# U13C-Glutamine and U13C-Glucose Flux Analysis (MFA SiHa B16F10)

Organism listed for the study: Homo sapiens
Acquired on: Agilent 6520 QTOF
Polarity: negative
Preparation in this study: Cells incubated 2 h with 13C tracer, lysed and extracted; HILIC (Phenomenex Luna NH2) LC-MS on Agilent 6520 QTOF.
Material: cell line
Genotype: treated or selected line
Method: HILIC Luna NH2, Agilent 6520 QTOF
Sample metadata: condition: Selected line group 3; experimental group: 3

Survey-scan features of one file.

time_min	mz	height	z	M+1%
11.68	174.957	1.2e3	-	-
11.70	177.984	1.7e3	-	-
11.70	294.902	1.3e3	-	-
11.70	552.031	1.1e3	-	-
11.71	221.053	2.8e3	-	-
11.71	406.159	1.6e3	-	-
11.71	442.135	1.6e3	-	-
11.73	285.099	2.9e3	1	20
11.73	465.173	1.7e3	1	47
11.73	183.005	1.5e3	-	-
11.73	211.075	1.3e3	-	-
11.73	201.025	1.0e3	-	-
11.73	572.912	9.9e2	-	-
11.75	304.937	1.5e3	-	-
11.75	320.971	1.3e3	-	-
11.76	358.943	3.4e3	-	-
11.76	656.991	2.7e3	-	-
11.76	710.886	1.5e3	-	-
11.78	306.026	2.9e3	-	-
11.78	411.989	2.5e3	-	-
11.78	633.030	2.1e3	-	-
11.78	118.969	1.5e3	-	-
11.78	696.977	1.4e3	-	-
11.78	526.976	1.3e3	-	-
11.78	314.964	1.0e3	-	-
11.80	680.954	2.0e3	-	-
11.80	591.007	1.1e3	-	-
11.80	493.165	1.0e3	-	-
11.80	548.945	9.9e2	-	-
11.81	362.972	3.4e3	-	-
11.81	334.131	1.4e3	-	-
11.81	696.985	1.4e3	-	-
11.81	259.116	1.2e3	-	-
11.81	320.975	1.1e3	-	-
11.81	762.954	1.1e3	-	-
11.81	586.996	1.1e3	-	-
11.81	510.021	1.1e3	-	-
11.81	732.876	1.0e3	-	-
11.83	614.983	3.1e3	1	21
11.83	504.994	2.4e3	-	-
11.83	289.066	1.3e3	-	-
11.85	652.862	1.3e3	-	-
11.85	638.936	1.2e3	-	-
11.85	446.956	1.2e3	-	-
11.85	792.893	1.1e3	-	-
11.86	99.007	2.1e3	-	-
11.86	628.885	1.6e3	-	-
11.86	224.022	1.5e3	-	-
11.86	451.981	1.2e3	-	-
11.86	412.995	1.2e3	-	-
11.86	330.994	1.1e3	-	-
11.88	422.992	2.8e3	1	21
11.88	522.939	2.2e3	-	-
11.88	550.939	1.5e3	-	-
11.88	738.989	1.4e3	-	-
11.88	650.886	1.2e3	-	-
11.88	349.031	1.0e3	-	-
11.90	225.098	2.4e3	-	-
11.90	193.054	1.8e3	-	-
11.90	409.046	1.4e3	-	-
11.90	468.938	1.3e3	-	-
11.90	247.982	1.3e3	-	-
11.90	59.085	1.3e3	-	-
11.90	166.046	1.2e3	-	-
11.91	327.045	3.0e3	-	-
11.91	444.973	2.1e3	-	-
11.91	346.018	2.0e3	1	34
11.91	734.871	1.4e3	-	-
11.93	598.951	2.7e3	-	-
11.93	626.909	1.2e3	-	-
11.93	336.962	1.2e3	-	-
11.93	590.985	1.0e3	-	-
11.93	267.026	1.0e3	-	-
11.95	440.941	2.7e3	-	-
11.95	127.001	2.7e3	-	-
11.95	251.064	1.7e3	-	-
11.95	380.926	9.7e2	-	-
11.96	386.939	1.7e3	-	-
11.96	196.056	1.0e3	-	-
11.96	491.051	9.8e2	-	-
11.98	246.046	2.5e3	-	-
11.98	650.869	1.2e3	-	-
11.98	155.047	1.2e3	-	-
12.00	470.027	1.5e3	-	-
12.00	556.940	1.4e3	-	-
12.00	738.979	1.2e3	-	-
12.00	638.942	1.1e3	-	-
12.01	462.926	1.6e3	-	-
12.01	632.941	1.3e3	-	-
12.01	211.077	1.2e3	-	-
12.01	533.983	1.0e3	1	52
12.03	248.051	1.5e3	-	-
12.05	544.916	1.4e3	-	-
12.05	171.007	1.3e3	-	-
12.06	329.987	2.1e3	-	-
12.06	443.133	1.6e3	-	-
12.06	546.898	1.2e3	-	-
12.08	696.986	1.3e3	-	-
12.08	568.884	1.3e3	-	-
12.10	493.991	1.8e3	-	-
